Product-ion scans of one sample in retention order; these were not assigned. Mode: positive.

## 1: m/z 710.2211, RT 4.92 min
strong (>30%): 89.0643 102.0729 124.0872 133.0929 177.1217
medium (5-30%): 73.0321 80.0586 87.0487 117.0969 131.0772 134.0965 146.1015 155.1072 168.1161 221.1501
weak (<5%): 111.0787 175.1059

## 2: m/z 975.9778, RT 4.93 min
strong (>30%): 89.0644 133.0930 177.1218
medium (5-30%): 80.0587 87.0486 102.0729 113.0656 117.0970 124.0871 131.0771 134.0964 146.1016 155.1073 168.1159 175.1058 199.1361 221.1503
weak (<5%): 159.1102 178.1253 190.1305 265.1790

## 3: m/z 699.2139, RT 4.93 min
strong (>30%): 89.0643 102.0728 124.0871 133.0929 177.1215
medium (5-30%): 73.0320 80.0586 87.0482 111.0785 117.0969 131.0772 134.0958 146.1014 155.1072 168.1165 221.1504
weak (<5%): 113.0660 175.1057

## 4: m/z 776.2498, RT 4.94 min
strong (>30%): 89.0628 102.0711 124.0849 133.0906 177.1185
medium (5-30%): 73.0309 80.0572 87.0471 117.0951 131.0749 134.0941 146.0989 155.1046 168.1131 175.1029 221.1464
weak (<5%): 113.0637 199.1324

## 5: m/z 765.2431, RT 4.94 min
strong (>30%): 89.0627 102.0710 124.0849 133.0905 177.1185
medium (5-30%): 73.0309 80.0573 87.0470 117.0951 131.0749 134.0939 146.0989 155.1046 168.1130 175.1025 221.1467
weak (<5%): 113.0634 199.1326

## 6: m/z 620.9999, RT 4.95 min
strong (>30%): 89.0627 102.0710 124.0849 133.0905 177.1185
medium (5-30%): 73.0309 80.0571 87.0470 117.0950 131.0747 134.0938 146.0989 155.1045
weak (<5%): 168.1127 175.1026 221.1463

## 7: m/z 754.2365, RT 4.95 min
strong (>30%): 89.0626 102.0710 124.0849 133.0904 177.1184
medium (5-30%): 73.0309 80.0571 87.0472 117.0951 131.0750 134.0940 146.0989 155.1048 168.1128 221.1467
weak (<5%): 113.0635 175.1027

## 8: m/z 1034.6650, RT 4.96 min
strong (>30%): 89.0627 133.0905 177.1185
medium (5-30%): 87.0470 102.0709 113.0636 117.0950 124.0850 131.0747 134.0938 146.0989 155.1044 168.1131 175.1028 199.1322 221.1465 265.1744
weak (<5%): 80.0572 159.1074 178.1216 190.1274 219.1308

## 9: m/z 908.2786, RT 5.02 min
strong (>30%): 89.0572 124.0773 133.0824 177.1076
medium (5-30%): 73.0263 80.0523 87.0417 102.0648 113.0565 117.0879 131.0667 134.0858 146.0900 155.0950 168.1026 175.0918 199.1205 221.1328
weak (<5%): 159.0976 190.1154

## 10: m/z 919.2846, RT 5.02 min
strong (>30%): 89.0572 124.0774 133.0825 177.1077
medium (5-30%): 73.0266 80.0523 87.0417 102.0648 113.0565 117.0879 131.0668 134.0858 146.0902 155.0950 168.1028 175.0920 199.1204 221.1330
weak (<5%): 159.0975 178.1114 190.1151 265.1583

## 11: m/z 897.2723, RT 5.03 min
strong (>30%): 89.0573 124.0774 133.0825 177.1078
medium (5-30%): 73.0264 80.0524 87.0417 102.0648 117.0879 131.0668 134.0860 146.0901 155.0951 168.1030 175.0921 199.1206 221.1327
weak (<5%): 113.0566 178.1110

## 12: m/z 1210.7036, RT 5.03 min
strong (>30%): 89.0573 133.0824 177.1078
medium (5-30%): 87.0418 102.0648 113.0566 117.0877 124.0773 131.0668 134.0858 146.0901 155.0951 159.0973 168.1028 175.0920 199.1204 219.1176 221.1331 265.1578
weak (<5%): 161.1132 178.1109 190.1154 309.1837

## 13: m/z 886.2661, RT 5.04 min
strong (>30%): 89.0572 124.0773 133.0825 177.1078
medium (5-30%): 73.0265 80.0525 87.0417 102.0648 113.0566 117.0878 131.0666 134.0859 146.0900 155.0951 168.1029 175.0920 199.1203 221.1329
weak (<5%): 159.0978 265.1574

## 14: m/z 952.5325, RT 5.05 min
strong (>30%): 89.0552 124.0744 133.0793 177.1036
medium (5-30%): 73.0246 80.0505 87.0396 102.0624 113.0540 117.0852 131.0637 134.0826 146.0866 155.0914 168.0986 175.0879 199.1158 221.1277
weak (<5%): 159.0939 178.1069 190.1107 265.1515

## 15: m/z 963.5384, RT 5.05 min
strong (>30%): 89.0552 124.0744 133.0794 177.1036
medium (5-30%): 73.0245 80.0503 87.0396 102.0624 113.0539 117.0850 131.0637 134.0827 146.0866 155.0913 168.0989 175.0878 190.1110 199.1156 221.1279 265.1523
weak (<5%): 159.0938 178.1071

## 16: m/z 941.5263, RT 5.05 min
strong (>30%): 89.0552 124.0744 133.0792 177.1035
medium (5-30%): 73.0249 80.0504 87.0396 102.0623 117.0850 131.0638 134.0824 146.0865 155.0914 168.0985 175.0881 199.1156 221.1276
weak (<5%): 113.0539 190.1105 265.1520

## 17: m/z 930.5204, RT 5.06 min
strong (>30%): 89.0552 124.0744 133.0792 177.1035
medium (5-30%): 73.0247 80.0505 87.0396 102.0624 113.0539 117.0851 131.0638 134.0829 146.0864 155.0916 168.0989 175.0884 199.1160 221.1277
weak (<5%): 190.1101 219.1122 265.1512

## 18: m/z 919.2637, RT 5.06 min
strong (>30%): 89.0551 124.0746 133.0793 177.1035
medium (5-30%): 73.0248 80.0503 87.0397 102.0624 113.0542 117.0849 131.0636 134.0826 146.0868 155.0916 168.0989 175.0882 199.1156 221.1278
weak (<5%): 190.1111

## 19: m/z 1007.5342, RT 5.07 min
strong (>30%): 89.0526 133.0755 177.0984
medium (5-30%): 73.0227 80.0481 87.0371 102.0595 113.0508 117.0818 124.0708 131.0601 134.0789 146.0824 155.0870 168.0941 175.0831 190.1053 199.1104 221.1216
weak (<5%): 159.0890 178.1018 265.1444

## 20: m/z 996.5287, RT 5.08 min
strong (>30%): 89.0527 133.0755 177.0986
medium (5-30%): 73.0225 80.0481 87.0371 102.0595 113.0507 117.0819 124.0709 131.0602 134.0788 146.0823 155.0872 168.0939 175.0829 199.1102 221.1213 265.1438
weak (<5%): 159.0892 190.1053 219.1057

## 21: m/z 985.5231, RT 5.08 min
strong (>30%): 89.0526 124.0710 133.0755 177.0986
medium (5-30%): 80.0482 87.0372 102.0595 113.0504 117.0817 131.0599 134.0789 146.0824 155.0870 168.0939 175.0828 199.1102 221.1216
weak (<5%): 73.0224 159.0889 178.1016 190.1056 219.1060 265.1443

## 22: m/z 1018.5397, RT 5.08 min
strong (>30%): 89.0527 133.0755 177.0986
medium (5-30%): 80.0482 87.0372 102.0594 113.0507 117.0819 124.0710 131.0598 134.0788 146.0825 155.0871 168.0942 175.0829 190.1055 199.1100 221.1215 265.1445
weak (<5%): 73.0226 159.0898 178.1023 219.1063

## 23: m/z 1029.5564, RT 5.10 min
strong (>30%): 89.0536 133.0768 177.1002
medium (5-30%): 73.0231 80.0489 87.0379 102.0605 113.0520 117.0831 124.0721 131.0614 134.0800 146.0839 155.0888 168.0956 175.0846 199.1121 221.1238 265.1470
weak (<5%): 159.0914 178.1035 190.1073 219.1077

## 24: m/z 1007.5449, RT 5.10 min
strong (>30%): 89.0535 133.0770 177.1003
medium (5-30%): 80.0492 87.0381 102.0605 113.0518 117.0831 124.0720 131.0613 134.0800 146.0838 155.0889 159.0907 168.0959 175.0845 190.1075 199.1121 221.1237 265.1473
weak (<5%): 73.0235 219.1085

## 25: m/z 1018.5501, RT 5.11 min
strong (>30%): 89.0534 133.0768 177.1003
medium (5-30%): 80.0490 87.0381 102.0606 113.0523 117.0829 124.0721 131.0613 134.0800 146.0840 155.0889 168.0956 175.0847 199.1121 221.1234 265.1461
weak (<5%): 159.0912 178.1036 190.1074

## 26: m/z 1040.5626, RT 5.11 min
strong (>30%): 89.0536 133.0768 177.1004
medium (5-30%): 80.0491 87.0380 102.0604 113.0521 117.0827 124.0722 131.0615 134.0804 146.0839 155.0886 168.0956 175.0848 199.1120 221.1238 265.1472
weak (<5%): 73.0236 159.0906 166.0790 178.1033 219.1074

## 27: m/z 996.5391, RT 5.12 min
strong (>30%): 89.0535 133.0768 177.1004
medium (5-30%): 87.0380 102.0605 113.0521 117.0830 124.0722 131.0615 134.0805 146.0838 155.0884 168.0961 175.0843 178.1036 190.1079 199.1125 221.1232 265.1475
weak (<5%): 73.0230 80.0489 159.0917

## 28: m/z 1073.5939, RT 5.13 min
strong (>30%): 89.0546 133.0784 177.1024
medium (5-30%): 73.0240 80.0504 87.0390 102.0618 113.0531 117.0845 124.0738 131.0629 134.0817 144.0690 146.0858 155.0903 159.0935 166.0810 168.0977 175.0872 188.0928 199.1139 221.1266 265.1487
weak (<5%): 178.1055 190.1100 219.1110 309.1743

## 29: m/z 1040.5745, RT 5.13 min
strong (>30%): 89.0548 124.0737 133.0786 177.1022
medium (5-30%): 87.0390 102.0615 113.0536 117.0849 131.0629 134.0819 144.0691 146.0860 155.0907 159.0930 166.0807 168.0981 175.0866 199.1140 221.1267 265.1508
weak (<5%): 80.0504 161.1084 178.1055 188.0923 190.1096 210.1058 219.1112

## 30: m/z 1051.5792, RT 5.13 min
strong (>30%): 89.0546 133.0785 177.1024
medium (5-30%): 80.0499 87.0387 102.0615 113.0537 117.0846 124.0738 131.0625 134.0815 144.0688 146.0856 155.0902 166.0810 168.0977 175.0864 188.0930 219.1099 221.1264 265.1501
weak (<5%): 159.0928 178.1051 190.1101 199.1145

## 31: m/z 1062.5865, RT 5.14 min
strong (>30%): 89.0545 133.0784 177.1027
medium (5-30%): 80.0499 87.0392 102.0619 113.0527 117.0839 124.0737 131.0627 134.0817 144.0689 146.0859 155.0906 159.0930 161.1082 166.0810 168.0981 175.0874 188.0936 190.1093 199.1142 221.1262 265.1499
weak (<5%): 201.1010 210.1044 232.1166 309.1746 593.2980

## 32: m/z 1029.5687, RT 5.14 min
strong (>30%): 89.0546 133.0786 177.1028
medium (5-30%): 87.0388 102.0619 113.0540 117.0852 124.0733 131.0625 134.0820 144.0694 146.0851 155.0910 159.0924 166.0814 168.0980 175.0862 178.1059 188.0935 190.1102 199.1153 221.1271 265.1495
weak (<5%): 73.0241 80.0495 157.0765 210.1055 219.1099 309.1729

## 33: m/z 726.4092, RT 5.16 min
strong (>30%): 89.0557 102.0630 124.0751 133.0801 177.1047
medium (5-30%): 73.0253 80.0508 87.0403 117.0854 131.0643 134.0836 144.0703 146.0874 155.0922 166.0830 168.0995 188.0950 221.1291
weak (<5%): 113.0546 175.0889 190.1120

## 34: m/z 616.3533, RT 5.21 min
strong (>30%): 89.0565 102.0639 124.0766 133.0815 177.1065
medium (5-30%): 73.0260 80.0520 87.0409 117.0872 131.0657 134.0846 144.0723 146.0888 155.0939 166.0840 168.1012 221.1310
weak (<5%): 113.0560 178.1105 188.0963

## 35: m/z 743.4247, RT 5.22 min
strong (>30%): 89.0567 102.0639 124.0763 133.0814 177.1064
medium (5-30%): 73.0259 80.0521 87.0410 113.0557 117.0864 131.0653 134.0848 144.0720 146.0889 155.0938 159.0962 166.0847 168.1008 175.0904 188.0973 210.1089 221.1309
weak (<5%): 190.1149

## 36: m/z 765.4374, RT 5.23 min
strong (>30%): 89.0566 102.0639 124.0764 133.0815 177.1063
medium (5-30%): 73.0258 80.0517 87.0412 113.0560 117.0870 131.0657 134.0846 144.0718 146.0886 155.0938 166.0844 168.1013 175.0901 188.0973 190.1133 221.1316 301.1461
weak (<5%): 159.0957 199.1191

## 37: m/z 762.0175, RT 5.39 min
strong (>30%): 89.0566 102.0640 124.0763 133.0816 146.0889 177.1066
medium (5-30%): 73.0259 80.0516 87.0412 113.0557 117.0868 131.0657 134.0847 144.0721 155.0939 166.0847 168.1020 175.0906 190.1139 221.1311
weak (<5%): 115.0712

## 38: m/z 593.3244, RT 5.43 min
strong (>30%): 180.0991 303.1658
medium (5-30%): 89.0581 124.0748 133.0835 181.1023 304.1691 343.1602 344.1666 468.2421

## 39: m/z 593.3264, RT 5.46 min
strong (>30%): 180.0996 303.1666
medium (5-30%): 89.0581 124.0755 133.0838 181.1028 304.1698 343.1615 344.1678 468.2439

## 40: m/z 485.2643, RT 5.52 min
strong (>30%): 162.1098
medium (5-30%): 121.0989 123.0781 133.0851 161.1286 163.1115 209.0751 413.3000 426.1889 427.3157 471.3059
weak (<5%): 89.0584 107.0836 111.0792 135.0770 139.0717 165.0892 175.1087 179.0666 181.0819 201.1611 235.1243 237.1074 255.2098 295.1487

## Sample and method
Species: Homo sapiens
Acquired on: maXis
Preparation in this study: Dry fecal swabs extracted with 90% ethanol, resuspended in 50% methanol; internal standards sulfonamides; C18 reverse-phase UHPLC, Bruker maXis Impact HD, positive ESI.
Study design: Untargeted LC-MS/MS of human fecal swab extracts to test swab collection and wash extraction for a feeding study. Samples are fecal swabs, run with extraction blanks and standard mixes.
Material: feces (swab extract)
Extract: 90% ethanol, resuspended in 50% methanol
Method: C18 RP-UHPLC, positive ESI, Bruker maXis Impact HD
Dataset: feeding study
